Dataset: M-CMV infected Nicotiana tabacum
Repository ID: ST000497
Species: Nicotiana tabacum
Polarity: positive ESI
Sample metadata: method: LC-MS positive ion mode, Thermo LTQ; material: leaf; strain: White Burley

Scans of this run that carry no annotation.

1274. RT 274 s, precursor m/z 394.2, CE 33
|mass|RelativeIntensity|
|:---|:---|
|191.1|11|
|209.1|84|
|377.1|100|

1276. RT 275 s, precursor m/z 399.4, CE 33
|mass|RelativeIntensity|
|:---|:---|
|193.2|24|
|224.0|32|
|279.3|16|
|309.4|52|
|310.3|19|
|312.6|19|
|325.4|28|
|339.2|84|
|345.3|17|
|353.3|17|
|354.2|22|
|359.8|16|
|363.1|30|
|365.9|19|
|366.8|26|
|380.1|24|
|381.2|100|
|382.5|34|

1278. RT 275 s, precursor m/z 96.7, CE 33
|mass|RelativeIntensity|
|:---|:---|
|95.9|100|
|97.0|68|

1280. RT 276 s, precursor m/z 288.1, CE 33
|mass|RelativeIntensity|
|:---|:---|
|127.0|3|
|217.2|3|
|235.1|3|
|252.9|100|
|269.5|4|
|270.1|12|

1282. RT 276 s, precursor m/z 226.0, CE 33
|mass|RelativeIntensity|
|:---|:---|
|209.0|100|

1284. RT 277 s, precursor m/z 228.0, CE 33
|mass|RelativeIntensity|
|:---|:---|
|209.3|3|
|210.2|100|
|211.1|3|

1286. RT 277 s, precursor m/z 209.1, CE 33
|mass|RelativeIntensity|
|:---|:---|
|133.2|22|
|134.1|100|
|135.1|51|
|136.0|7|

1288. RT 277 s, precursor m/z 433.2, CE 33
|mass|RelativeIntensity|
|:---|:---|
|207.1|9|
|238.4|9|
|288.9|9|
|291.1|8|
|313.4|7|
|316.3|7|
|375.4|7|
|387.4|7|
|388.5|12|
|396.8|11|
|397.5|10|
|400.5|19|
|401.3|12|
|404.2|7|
|405.8|9|
|414.6|46|
|415.5|100|
|416.4|11|

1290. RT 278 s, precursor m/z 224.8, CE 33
|mass|RelativeIntensity|
|:---|:---|
|85.0|10|
|161.1|10|
|163.9|8|
|165.1|19|
|168.1|20|
|179.0|32|
|180.1|9|
|181.0|12|
|189.2|18|
|192.0|8|
|193.0|8|
|195.8|14|
|197.1|41|
|206.0|20|
|207.1|38|
|208.1|100|
|209.1|13|
|210.4|12|

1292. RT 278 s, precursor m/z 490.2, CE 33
|mass|RelativeIntensity|
|:---|:---|
|473.3|100|

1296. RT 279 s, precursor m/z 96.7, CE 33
|mass|RelativeIntensity|
|:---|:---|
|54.9|1|
|69.0|1|
|97.0|100|

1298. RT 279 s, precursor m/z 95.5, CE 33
|mass|RelativeIntensity|
|:---|:---|
|94.9|50|
|95.9|100|

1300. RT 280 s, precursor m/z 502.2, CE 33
|mass|RelativeIntensity|
|:---|:---|
|173.1|5|
|190.9|5|
|199.1|5|
|203.2|7|
|213.2|7|
|227.4|6|
|229.2|5|
|243.3|4|
|259.3|14|
|269.1|96|
|287.2|100|
|305.3|7|
|395.4|4|
|413.3|7|
|431.5|22|
|449.3|57|
|483.4|4|
|484.2|24|

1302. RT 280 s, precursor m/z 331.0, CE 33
|mass|RelativeIntensity|
|:---|:---|
|122.0|5|
|194.1|3|
|253.2|3|
|257.4|42|
|267.1|6|
|269.3|4|
|277.3|3|
|280.0|4|
|284.2|5|
|285.2|9|
|287.3|4|
|295.2|15|
|298.2|9|
|299.2|7|
|303.3|4|
|312.2|32|
|313.2|100|
|314.2|18|

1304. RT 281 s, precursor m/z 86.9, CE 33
|mass|RelativeIntensity|
|:---|:---|
|69.0|1|
|86.9|100|

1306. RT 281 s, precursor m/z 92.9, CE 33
|mass|RelativeIntensity|
|:---|:---|
|60.9|5|
|74.9|1|
|93.0|100|

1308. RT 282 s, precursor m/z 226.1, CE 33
|mass|RelativeIntensity|
|:---|:---|
|158.8|8|
|178.9|4|
|191.1|3|
|193.1|2|
|207.0|8|
|208.1|16|
|209.1|100|

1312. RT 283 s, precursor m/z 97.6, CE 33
|mass|RelativeIntensity|
|:---|:---|
|54.9|4|
|68.8|3|
|98.0|100|

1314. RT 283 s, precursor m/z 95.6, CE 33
|mass|RelativeIntensity|
|:---|:---|
|94.9|51|
|95.9|100|

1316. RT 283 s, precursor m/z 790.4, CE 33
|mass|RelativeIntensity|
|:---|:---|
|603.7|7|
|605.7|100|
|757.5|2|

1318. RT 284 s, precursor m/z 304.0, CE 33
|mass|RelativeIntensity|
|:---|:---|
|113.0|11|
|199.0|16|
|267.3|2|
|285.3|10|
|286.1|6|
|286.9|100|

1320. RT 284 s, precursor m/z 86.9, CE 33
|mass|RelativeIntensity|
|:---|:---|
|68.9|1|
|86.9|100|

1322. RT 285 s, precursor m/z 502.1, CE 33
|mass|RelativeIntensity|
|:---|:---|
|173.0|4|
|203.3|5|
|207.2|5|
|221.2|3|
|229.1|9|
|243.3|4|
|245.3|3|
|259.2|6|
|269.3|37|
|287.1|100|
|305.2|18|
|431.5|4|
|449.5|19|
|465.4|3|
|466.3|4|
|467.1|7|
|483.4|6|
|484.3|5|

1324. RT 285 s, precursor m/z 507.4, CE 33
|mass|RelativeIntensity|
|:---|:---|
|203.1|17|
|309.3|9|
|327.3|100|
|328.3|16|
|329.3|25|
|330.3|4|
|460.3|24|
|461.4|17|
|471.4|2|
|489.4|18|
|490.5|6|

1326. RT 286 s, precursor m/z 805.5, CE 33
|mass|RelativeIntensity|
|:---|:---|
|325.4|2|
|490.3|3|
|610.9|9|
|611.5|60|
|643.3|95|
|773.3|100|

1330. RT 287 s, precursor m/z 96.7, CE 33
|mass|RelativeIntensity|
|:---|:---|
|68.9|1|
|96.9|100|

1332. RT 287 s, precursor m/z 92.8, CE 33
|mass|RelativeIntensity|
|:---|:---|
|61.1|1|
|64.1|1|
|74.9|1|
|90.7|2|
|92.8|100|

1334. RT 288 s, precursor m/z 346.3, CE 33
|mass|RelativeIntensity|
|:---|:---|
|109.1|2|
|155.0|28|
|172.9|100|
|195.2|2|
|213.0|15|
|235.3|2|
|257.1|4|
|275.3|44|
|293.3|64|
|300.3|2|
|309.4|2|
|310.7|13|
|311.3|37|
|328.3|4|
|329.2|4|

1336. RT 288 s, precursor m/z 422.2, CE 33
|mass|RelativeIntensity|
|:---|:---|
|135.2|4|
|173.1|5|
|191.2|10|
|209.1|40|
|219.1|15|
|237.1|43|
|341.3|16|
|387.0|100|

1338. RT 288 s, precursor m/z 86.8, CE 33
|mass|RelativeIntensity|
|:---|:---|
|68.9|1|
|86.9|100|
